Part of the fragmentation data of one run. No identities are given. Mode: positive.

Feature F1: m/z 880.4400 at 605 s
• 450.2243 307
• 665.3568 999
• 675.7440 87
• 730.4251 82
• 819.5720 98
• 827.4445 166
• 836.5132 82
• 845.3221 618
• 862.6121 405
• 863.5248 516

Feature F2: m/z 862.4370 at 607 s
• 632.4575 186
• 677.4561 433
• 695.4682 527
• 809.4338 174
• 819.5578 142
• 826.6964 276
• 827.3890 848
• 834.3484 196
• 844.4055 999
• 845.4861 935

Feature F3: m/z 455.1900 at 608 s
• 210.1409 307
• 211.1499 307
• 227.1743 214
• 228.1772 163
• 244.1561 108
• 245.1834 148
• 419.3465 93
• 436.3697 999
• 437.3483 597
• 438.3356 118

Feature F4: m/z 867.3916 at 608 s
• 437.3099 667
• 453.1736 999
• 585.5319 74
• 607.4756 105
• 747.6977 71
• 782.5532 77
• 832.4792 161
• 848.9736 76
• 849.5893 323
• 850.4673 100

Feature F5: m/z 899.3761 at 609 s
• 453.2670 544
• 469.2610 265
• 487.1726 183
• 601.2659 283
• 617.3341 186
• 639.5208 200
• 785.5144 188
• 839.6701 206
• 881.3666 999
• 882.4881 651

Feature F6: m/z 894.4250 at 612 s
• 622.4243 303
• 709.4925 247
• 752.4909 343
• 785.4363 264
• 803.5212 275
• 848.4084 411
• 859.4048 988
• 875.9012 478
• 876.5605 999
• 877.5813 877

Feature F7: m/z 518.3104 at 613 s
• 297.0937 95
• 431.1903 82
• 442.2095 64
• 465.1556 181
• 472.2495 118
• 483.2857 940
• 499.3199 115
• 500.2778 637
• 501.2460 999
• 509.5678 87

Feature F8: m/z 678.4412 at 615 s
• 235.0533 79
• 277.1658 155
• 279.0965 63
• 321.2168 86
• 323.1274 67
• 367.1713 44
• 485.3442 42
• 549.3382 251
• 660.4596 79
• 661.4595 999

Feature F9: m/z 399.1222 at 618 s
• 119.0642 263
• 213.0199 207
• 249.1149 228
• 285.1382 278
• 297.1609 203
• 299.1423 280
• 329.1524 244
• 380.2522 151
• 381.2143 999
• 399.1240 284

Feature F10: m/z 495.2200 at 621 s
• 209.1366 43
• 327.2238 43
• 460.1794 47
• 477.3466 326
• 478.2020 999

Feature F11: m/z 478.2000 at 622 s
• 118.9867 573
• 120.0275 309
• 358.1288 130
• 415.2596 193
• 422.2416 123
• 432.1697 717
• 443.2528 124
• 460.2308 999
• 461.2234 764
• 469.0780 129

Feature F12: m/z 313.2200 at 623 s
• 149.0313 246
• 183.0423 137
• 184.0230 112
• 225.1732 127
• 239.0422 267
• 240.0732 603
• 267.1630 193
• 277.1714 111
• 295.1705 999
• 296.1490 255

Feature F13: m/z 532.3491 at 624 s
• 133.0647 92
• 133.0858 79
• 135.0803 49
• 173.0959 154
• 185.0807 75
• 203.0917 54
• 219.1015 64
• 221.1169 316
• 239.1487 49
• 321.2056 999

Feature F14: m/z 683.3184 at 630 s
• 311.2924 228
• 395.1873 141
• 569.1649 147
• 594.9741 154
• 623.3892 184
• 637.2328 149
• 648.4577 184
• 653.3531 141
• 665.4417 999
• 666.3901 777

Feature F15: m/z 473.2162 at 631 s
• 119.0216 562
• 323.1178 76
• 353.0787 71
• 413.1718 96
• 417.2421 122
• 427.1677 406
• 429.2032 70
• 437.3283 95
• 455.1837 999
• 456.2926 353

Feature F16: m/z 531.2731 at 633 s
• 119.0416 366
• 133.0335 301
• 235.1207 619
• 237.1554 87
• 243.0872 325
• 261.0754 115
• 279.0860 156
• 307.0936 738
• 397.1852 531
• 411.2011 999

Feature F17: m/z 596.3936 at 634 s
• 182.1512 999
• 494.2822 49
• 515.3208 43
• 533.2736 81
• 550.3831 47
• 560.3333 55
• 561.2974 127
• 578.2819 405
• 579.3055 639
• 587.5083 46

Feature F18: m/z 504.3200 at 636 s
• 374.2312 48
• 375.1743 96
• 415.1999 154
• 430.2343 67
• 469.2571 176
• 486.3271 174
• 487.3007 999

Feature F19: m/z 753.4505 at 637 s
• 339.2904 322
• 437.2566 270
• 487.1646 148
• 619.2626 160
• 692.8645 121
• 693.5331 999
• 707.3612 183
• 725.2634 115
• 735.4181 508
• 736.5501 682

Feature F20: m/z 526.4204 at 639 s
• 263.1877 120
• 277.1856 118
• 299.1939 621
• 313.2104 680
• 317.2105 999
• 331.2277 664
• 405.3325 505
• 423.3506 145
• 508.3846 198
• 509.3129 117

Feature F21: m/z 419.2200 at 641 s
• 119.0404 873
• 120.0269 999
• 121.0531 519
• 283.1197 166
• 297.0590 111
• 298.1301 280
• 299.1021 237
• 363.1281 154
• 401.2037 565
• 402.2827 256

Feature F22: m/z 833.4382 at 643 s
• 419.2936 247
• 437.2109 999
• 697.4709 282
• 745.6025 226
• 790.4922 216
• 797.7822 233
• 798.5283 686
• 814.9778 276
• 815.6822 836
• 816.5356 685

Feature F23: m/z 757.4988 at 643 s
• 184.0729 197
• 325.1016 45
• 327.0970 87
• 343.1338 141
• 437.1932 999
• 453.1885 180

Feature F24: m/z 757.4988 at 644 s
• 327.1292 260
• 343.1292 500
• 437.1843 999
• 453.1648 430
• 469.2646 690
• 603.5336 130
• 623.3167 116
• 722.3788 187
• 739.4085 334
• 740.4244 252

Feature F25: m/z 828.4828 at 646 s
• 414.4102 776
• 562.4938 304
• 629.6491 999
• 643.6583 194
• 743.4203 170
• 775.2800 198
• 793.5134 744
• 809.8554 219
• 810.5885 451
• 811.5002 540

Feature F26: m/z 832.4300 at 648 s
• 437.2331 265
• 647.6623 333
• 741.4764 237
• 745.6074 374
• 751.3955 281
• 769.5551 236
• 779.4861 246
• 797.4598 833
• 814.5655 913
• 815.5092 999

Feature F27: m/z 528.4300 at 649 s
• 314.2087 214
• 317.2415 271
• 318.2887 271
• 387.3374 327
• 406.3515 241
• 465.2284 520
• 468.1719 240
• 469.2169 226
• 510.3309 602
• 511.3115 999

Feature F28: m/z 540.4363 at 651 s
• 210.1430 67
• 277.1938 133
• 295.2060 62
• 313.2074 625
• 331.2388 999
• 419.3614 305
• 437.3780 77
• 522.3597 134
• 523.2972 57
• 531.4916 65

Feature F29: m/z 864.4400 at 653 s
• 392.3587 198
• 606.9850 166
• 679.6376 444
• 804.7196 199
• 820.5356 199
• 829.5334 619
• 836.6320 169
• 845.9653 274
• 846.6364 999
• 847.6866 523

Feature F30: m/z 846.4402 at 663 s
• 383.4138 58
• 415.2932 999
• 432.3365 377
• 563.9566 84
• 661.5298 63
• 755.4769 79
• 765.4938 61
• 827.7158 79
• 828.5732 113
• 829.6974 60

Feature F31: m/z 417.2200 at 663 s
• 119.0854 999
• 120.0888 636
• 121.0920 154

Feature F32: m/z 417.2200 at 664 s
• 119.0343 999
• 120.0496 787
• 121.0376 203
• 126.9938 65
• 278.0667 50
• 279.0673 80
• 295.1331 60
• 296.0839 170
• 297.0787 249
• 399.2157 64

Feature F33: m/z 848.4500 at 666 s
• 415.1836 684
• 416.2240 999
• 417.2518 746
• 433.2148 188
• 434.2506 113
• 747.5532 176
• 795.5086 89
• 813.4097 162
• 830.6251 213
• 831.5231 216

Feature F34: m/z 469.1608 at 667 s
• 319.1344 64
• 321.1201 999
• 335.1563 48
• 395.2963 47
• 409.3411 66
• 423.2187 98
• 433.3084 84
• 450.3373 117
• 451.2826 732
• 452.2979 155

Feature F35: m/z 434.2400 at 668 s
• 209.1016 55
• 323.1167 385
• 359.1651 104
• 378.1536 93
• 388.0234 64
• 399.2047 89
• 403.1622 50
• 415.2748 170
• 416.2513 544
• 417.2019 999

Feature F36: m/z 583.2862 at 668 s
• 311.1509 162
• 447.0771 489
• 469.1125 999
• 489.1646 224
• 523.3835 159
• 537.2640 127
• 553.3544 314
• 564.6422 136
• 565.3602 938
• 566.2575 346

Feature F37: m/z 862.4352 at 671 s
• 249.2001 169
• 430.3503 176
• 432.3997 187
• 631.2796 198
• 651.6810 225
• 726.5848 467
• 789.4702 294
• 827.4340 999
• 844.5730 919
• 845.3894 331

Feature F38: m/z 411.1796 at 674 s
• 110.9898 113
• 133.0144 999
• 215.0700 90
• 243.0538 287
• 261.0599 453
• 277.0539 168
• 365.2062 65
• 392.3289 73
• 393.2181 386
• 394.2473 68

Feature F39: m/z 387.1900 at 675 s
• 175.0154 140
• 231.0780 81
• 275.0677 111
• 331.1302 999

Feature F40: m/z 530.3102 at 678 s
• 389.2870 144
• 457.2193 84
• 484.4041 102
• 495.3125 182
• 500.3913 135
• 511.3526 127
• 512.3420 774
• 513.3058 999
• 521.2424 98
• 530.3093 109

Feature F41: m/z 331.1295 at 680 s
• 83.0838 80
• 174.9823 530
• 181.0156 62
• 227.0466 77
• 231.0780 320
• 275.0661 999
• 285.1474 69
• 303.1925 79
• 312.2537 107
• 313.1869 479

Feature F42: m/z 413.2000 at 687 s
• 119.0516 238
• 132.9829 291
• 215.0619 81
• 245.1671 82
• 263.0778 138
• 279.0825 526
• 310.2482 91
• 367.1982 71
• 395.2225 999
• 396.2799 367

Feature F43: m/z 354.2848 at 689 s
• 103.0657 999
• 175.0816 756
• 337.1746 414

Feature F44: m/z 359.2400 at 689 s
• 285.1465 56
• 297.1684 66
• 303.0693 181
• 313.1367 142
• 321.2026 115
• 323.1688 65
• 327.1340 61
• 331.2381 72
• 341.1841 999
• 342.1627 256

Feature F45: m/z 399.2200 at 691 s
• 119.0437 999
• 128.9679 78
• 133.0081 57
• 261.0752 189
• 263.1147 121
• 279.0854 294
• 299.1476 186
• 353.1849 55
• 363.1506 61
• 381.2159 346

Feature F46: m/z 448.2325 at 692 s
• 312.1133 107
• 336.1191 53
• 392.2260 73
• 402.3238 71
• 404.2899 74
• 413.2776 67
• 429.3307 96
• 430.2759 389
• 431.2192 999
• 432.0889 105

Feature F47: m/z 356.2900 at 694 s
• 91.0574 143
• 103.0753 808
• 104.0786 390
• 105.0790 144
• 269.9779 73
• 285.0092 379
• 286.0095 999
• 338.2161 113
• 339.2673 44
• 356.2946 173

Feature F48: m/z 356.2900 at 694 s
• 103.0604 999
• 104.0542 465
• 105.0670 335
• 175.0575 498
• 176.0695 483
• 177.0712 509
• 267.9640 53
• 321.2410 41
• 338.2194 396
• 339.2130 911

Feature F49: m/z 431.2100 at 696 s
• 297.0789 173
• 311.2179 147
• 320.8997 191
• 357.1942 596
• 361.2423 220
• 368.2849 135
• 385.2090 281
• 413.2022 999
• 414.1542 639
• 415.0236 126

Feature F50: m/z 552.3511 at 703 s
• 265.1529 999
• 311.1576 154
• 534.4587 50
• 535.3295 557

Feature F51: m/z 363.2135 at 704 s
• 179.0675 132
• 221.1507 999
• 249.1457 444
• 251.0467 168
• 263.1248 229
• 265.1405 102
• 293.1354 244
• 307.1091 140
• 333.2034 110
• 335.2191 99

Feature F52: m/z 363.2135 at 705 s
• 195.0828 114
• 241.1229 64
• 249.1378 176
• 263.1025 213
• 293.1287 501
• 307.1103 435
• 317.2281 168
• 333.1997 999
• 335.2046 131
• 345.1307 338

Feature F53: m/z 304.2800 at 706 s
• 106.0787 140
• 122.0224 91
• 248.0814 76
• 256.3053 42
• 259.2169 41
• 262.1483 42
• 276.1494 59
• 285.1865 69
• 286.2222 999
• 287.1384 339

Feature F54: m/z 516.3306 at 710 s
• 327.1552 51
• 373.1588 335
• 443.2409 87
• 460.2372 71
• 470.3612 62
• 481.2650 94
• 498.3350 215
• 499.3279 999
• 507.4362 79

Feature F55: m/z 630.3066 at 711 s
• 134.9878 62
• 341.2794 215
• 342.3058 87
• 345.3424 46
• 519.2532 999
• 539.2626 227
• 574.2587 55
• 595.2949 283
• 612.4871 107
• 613.4074 324

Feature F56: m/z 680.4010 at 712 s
• 311.2363 42
• 375.2037 53
• 393.2886 122
• 439.2430 41
• 587.4279 45
• 645.4067 999
• 662.5764 88
• 663.4364 472

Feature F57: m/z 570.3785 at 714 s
• 385.2760 336
• 423.1507 194
• 429.3088 220
• 483.2921 140
• 514.2328 117
• 535.3030 246
• 540.2534 129
• 552.3152 999
• 553.3463 987
• 561.4011 189

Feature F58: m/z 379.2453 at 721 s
• 259.1137 129
• 279.1032 999
• 349.2045 82
• 361.1899 333

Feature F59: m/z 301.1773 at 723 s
• 145.0749 102
• 173.1311 76
• 240.2231 89
• 245.0343 143
• 255.1732 838
• 265.1018 66
• 273.1521 150
• 282.2392 87
• 283.1574 999
• 284.1349 67

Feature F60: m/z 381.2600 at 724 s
• 133.0643 62
• 171.0637 59
• 185.0959 192
• 262.1502 73
• 279.1562 435
• 280.1593 999
• 281.1609 295
• 345.2385 82
• 363.1980 93
• 381.2560 804

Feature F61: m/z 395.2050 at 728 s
• 155.0431 189
• 225.0523 999
• 321.1492 57
• 335.1749 43
• 377.2005 115

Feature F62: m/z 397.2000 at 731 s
• 97.0424 61
• 119.0597 999
• 133.0370 247
• 229.0587 59
• 247.1183 290
• 263.0957 186
• 271.1389 94
• 277.1323 75
• 361.2037 79
• 379.2255 436

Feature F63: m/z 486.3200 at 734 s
• 396.2479 112
• 397.2017 465
• 412.2077 192
• 430.4420 126
• 440.3399 163
• 451.3040 124
• 468.3668 599
• 469.2444 999
• 472.0240 116
• 476.7453 103

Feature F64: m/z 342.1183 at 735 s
• 97.0244 357
• 98.0308 550
• 116.0219 398
• 133.0035 999
• 151.0300 513
• 248.0733 267
• 265.0827 364
• 266.0692 281
• 323.1870 647
• 324.1902 939

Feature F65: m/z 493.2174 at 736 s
• 135.0331 624
• 209.0641 756
• 325.1577 982
• 327.1777 380
• 357.1128 331
• 394.2207 413
• 465.3009 999
• 475.3093 632
• 476.2388 593
• 484.7224 247

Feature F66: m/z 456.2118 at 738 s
• 409.1908 357
• 410.1880 259
• 412.2010 999
• 438.2515 108
• 439.2628 54

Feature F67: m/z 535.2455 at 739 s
• 461.0441 114
• 475.3557 538
• 479.3159 98
• 489.3065 101
• 499.1925 196
• 505.2991 100
• 516.3952 204
• 517.3272 999
• 518.2972 394
• 526.0798 139

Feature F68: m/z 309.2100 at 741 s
• 115.0124 79
• 221.0637 582
• 253.0925 999
• 263.1839 74
• 277.1262 565
• 291.1748 102

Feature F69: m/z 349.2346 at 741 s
• 249.1202 670
• 279.1225 999
• 279.7560 48
• 319.2177 60
• 321.2520 72
• 331.2297 215

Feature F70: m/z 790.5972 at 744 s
• 605.5869 999
• 649.5441 108
• 755.3777 65
• 773.5762 350

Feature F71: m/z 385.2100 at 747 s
• 179.0676 92
• 221.1508 172
• 249.1459 659
• 261.1459 71
• 279.1565 253
• 285.1226 362
• 331.2240 89
• 349.2343 999
• 385.2104 100

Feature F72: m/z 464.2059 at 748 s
• 119.0861 999
• 120.0890 925
• 162.0101 482
• 172.0865 458
• 190.0980 568
• 205.1133 525
• 221.1445 751
• 382.0661 551
• 404.9612 532
• 438.3539 492

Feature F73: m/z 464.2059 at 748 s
• 317.2145 46
• 387.1430 54
• 404.1812 45
• 408.1484 61
• 428.2021 62
• 429.2996 96
• 442.6820 160
• 446.2223 368
• 447.1905 999
• 455.0265 52

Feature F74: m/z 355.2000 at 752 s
• 179.0674 46
• 215.0439 68
• 221.1507 429
• 249.1457 474
• 285.1230 66
• 291.2290 46
• 319.2236 999
• 355.2004 187

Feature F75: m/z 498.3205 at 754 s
• 364.2090 47
• 421.1404 999
• 422.1757 194
• 433.3680 59
• 452.2922 55
• 462.3132 52
• 463.3363 51
• 480.2833 197
• 481.3093 163
• 489.5215 135

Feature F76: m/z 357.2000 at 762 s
• 119.0855 177
• 120.0888 126
• 217.0410 64
• 221.1507 427
• 249.1458 462
• 287.1192 71
• 319.2237 999
• 320.2272 103
• 321.2299 52
• 357.1985 194

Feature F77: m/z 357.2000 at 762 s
• 119.0517 45
• 287.0975 119
• 319.2124 999
• 320.2081 119
• 321.1954 82
• 339.1915 106

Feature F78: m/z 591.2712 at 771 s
• 519.0909 215
• 531.2344 148
• 535.3740 269
• 555.4119 81
• 561.1815 559
• 565.3469 65
• 570.1199 84
• 573.3231 792
• 574.3427 999
• 582.5569 200

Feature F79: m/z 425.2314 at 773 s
• 119.0341 999
• 133.0213 129
• 141.0132 89
• 161.0734 116
• 187.0350 79
• 215.0536 276
• 275.1264 220
• 291.1089 223
• 407.2647 80
• 408.3429 138

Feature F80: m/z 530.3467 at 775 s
• 389.2707 196
• 474.3034 79
• 484.2711 166
• 486.4629 152
• 495.3120 311
• 500.4069 157
• 511.3753 176
• 512.3490 999
• 513.2954 977
• 521.1225 112

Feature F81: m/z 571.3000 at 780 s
• 135.0385 601
• 136.0170 329
• 285.1356 666
• 286.1365 941
• 287.1399 552
• 325.1701 540
• 326.1791 999
• 327.1803 968
• 328.1958 468
• 329.1891 323

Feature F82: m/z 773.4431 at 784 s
• 104.0023 6
• 168.9439 6
• 178.8333 6
• 184.0731 128
• 185.0771 11
• 188.1575 6
• 200.9593 6
• 478.0173 6
• 676.5799 8
• 773.4429 999

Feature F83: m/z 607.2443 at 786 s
• 266.1904 116
• 393.0487 134
• 407.2398 112
• 499.1335 308
• 513.2109 149
• 551.3546 207
• 572.4354 151
• 577.4222 162
• 589.3729 999
• 590.3687 942

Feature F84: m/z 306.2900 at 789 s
• 122.0163 181
• 123.0166 74
• 256.2083 86
• 257.2272 999
• 258.2138 163
• 287.2365 396
• 288.2249 73

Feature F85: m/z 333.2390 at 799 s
• 233.0969 438
• 249.1553 109
• 263.1414 278
• 277.1375 128
• 287.1866 114
• 303.1855 129
• 305.1935 113
• 314.2526 131
• 315.1938 999
• 316.2371 100

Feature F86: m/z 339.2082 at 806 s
• 239.0865 132
• 269.0950 50
• 277.1351 81
• 279.1262 50
• 283.1165 999
• 295.1428 190
• 303.2251 95
• 321.2122 233

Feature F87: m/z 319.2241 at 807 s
• 221.1336 176
• 249.1398 999
• 263.0971 67
• 291.1925 120
• 301.1673 224

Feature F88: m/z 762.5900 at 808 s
• 184.0732 999
• 185.0769 238
• 186.0775 102

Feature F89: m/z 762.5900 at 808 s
• 184.0239 999
• 185.0116 300
• 186.0311 122
• 378.2607 46
• 577.5563 306
• 626.4022 61
• 744.5026 75
• 745.5137 111

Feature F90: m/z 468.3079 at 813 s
• 184.0410 999
• 450.2977 858
• 451.2715 103

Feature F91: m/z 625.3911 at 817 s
• 624.3707 113
• 625.2170 6
• 625.3913 999
• 625.6004 5

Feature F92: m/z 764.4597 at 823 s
• 156.9974 284
• 229.0865 51
• 271.0152 555
• 385.1663 107
• 499.0856 60
• 623.5172 85
• 704.5098 173
• 728.3883 61
• 729.4263 999
• 747.5190 386

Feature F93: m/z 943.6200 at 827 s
• 882.7452 106
• 883.6195 999
• 884.3503 44
• 926.6227 998

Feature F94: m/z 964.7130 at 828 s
• 233.1151 71
• 291.1375 73
• 349.1986 62
• 407.3483 49
• 465.3287 66
• 523.4066 48
• 581.4529 41
• 946.8671 43
• 947.7311 999

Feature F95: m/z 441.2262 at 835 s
• 119.0438 999
• 133.0310 77
• 145.0317 93
• 243.0855 207
• 315.1678 69
• 321.1237 501
• 367.2096 97
• 397.2064 80
• 423.3182 272
• 424.3089 163

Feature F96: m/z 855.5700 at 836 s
• 793.5869 42
• 794.6259 318
• 795.5803 999
• 837.5908 851
• 838.5753 792

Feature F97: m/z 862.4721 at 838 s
• 827.4675 999
• 844.4617 69
• 845.5091 81

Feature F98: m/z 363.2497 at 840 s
• 233.1248 52
• 293.1500 259
• 303.2031 999
• 331.2031 136
• 345.1864 82

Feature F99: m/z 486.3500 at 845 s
• 105.0336 270
• 121.0280 617
• 298.1259 127
• 304.2835 221
• 340.0722 137
• 385.2097 999
• 386.2137 930
• 393.1130 367
• 409.1017 173
• 450.3257 312

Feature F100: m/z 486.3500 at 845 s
• 385.2227 235
• 386.2251 73
• 399.2568 999
• 449.3676 70
• 450.3521 59
• 467.4519 57
• 468.3629 119
• 469.2774 130

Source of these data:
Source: Homo sapiens
Instrument: LTQ Orbitrap Velos
Study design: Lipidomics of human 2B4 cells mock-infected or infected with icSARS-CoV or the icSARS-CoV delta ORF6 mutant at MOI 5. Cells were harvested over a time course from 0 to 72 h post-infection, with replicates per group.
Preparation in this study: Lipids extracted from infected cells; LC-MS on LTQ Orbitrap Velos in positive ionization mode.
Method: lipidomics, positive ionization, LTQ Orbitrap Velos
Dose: MOI 5
Material: cells
Strain: 2B4
Time: 12 h post-infection
Treatment: mock infection
Title: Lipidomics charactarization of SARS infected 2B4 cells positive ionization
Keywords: proteomics
